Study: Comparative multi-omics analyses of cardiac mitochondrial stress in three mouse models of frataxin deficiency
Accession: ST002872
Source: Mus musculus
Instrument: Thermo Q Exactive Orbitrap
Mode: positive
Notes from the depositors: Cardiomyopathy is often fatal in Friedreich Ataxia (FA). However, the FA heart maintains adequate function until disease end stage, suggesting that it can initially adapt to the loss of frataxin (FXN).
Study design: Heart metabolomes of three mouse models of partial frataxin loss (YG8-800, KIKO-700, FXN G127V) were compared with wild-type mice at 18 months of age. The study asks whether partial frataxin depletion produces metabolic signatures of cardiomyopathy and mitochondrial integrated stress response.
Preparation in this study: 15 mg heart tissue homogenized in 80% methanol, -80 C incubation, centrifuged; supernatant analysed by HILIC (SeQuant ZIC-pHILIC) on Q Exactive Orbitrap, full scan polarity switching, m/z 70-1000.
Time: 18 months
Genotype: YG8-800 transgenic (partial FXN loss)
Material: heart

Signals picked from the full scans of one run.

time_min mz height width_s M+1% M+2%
12.34 107.007 7.8e4 12 - -
12.34 136.056 6.9e4 12 - -
12.34 213.159 6.9e4 119 - -
12.34 212.108 6.8e4 9 - -
12.34 97.028 6.3e4 12 - -
12.34 732.075 6.2e4 10 - -
12.34 383.217 5.1e4 42 - -
12.34 263.087 4.2e4 9 - -
12.34 296.097 3.9e4 10 - -
12.34 97.027 2.7e4 18 - -
12.36 491.032 2.0e5 13 33 -
12.36 615.153 1.7e5 12 23 -
12.36 506.013 1.2e5 12 19 -
12.36 212.105 1.2e5 13 - -
12.36 95.006 6.1e4 11 - -
12.36 225.072 5.1e4 61 - -
12.36 465.991 5.0e4 22 - -
12.36 155.118 3.0e4 61 - -
12.36 95.004 2.7e4 12 - -
12.36 212.073 2.6e4 10 - -
12.36 287.100 2.5e4 15 - -
12.36 313.175 2.3e4 33 - -
12.38 672.070 5.6e4 10 - -
12.38 149.060 5.2e4 95 - -
12.38 178.072 2.8e4 30 - -
12.40 428.012 1.9e5 15 - -
12.40 262.068 1.1e5 10 - -
12.40 338.075 9.6e4 9 - -
12.40 427.997 9.2e4 15 - -
12.40 112.050 8.0e4 11 - -
12.40 136.057 5.1e4 10 - -
12.40 444.031 4.5e4 7 - -
12.40 168.069 4.1e4 32 - -
12.40 286.068 3.0e4 7 - -
12.42 877.046 2.5e5 12 24 -
12.42 484.275 7.0e4 14 - -
12.42 405.008 5.3e4 12 - -
12.42 386.231 4.2e4 9 - -
12.42 493.030 3.7e4 11 - -
12.42 237.054 3.1e4 7 - -
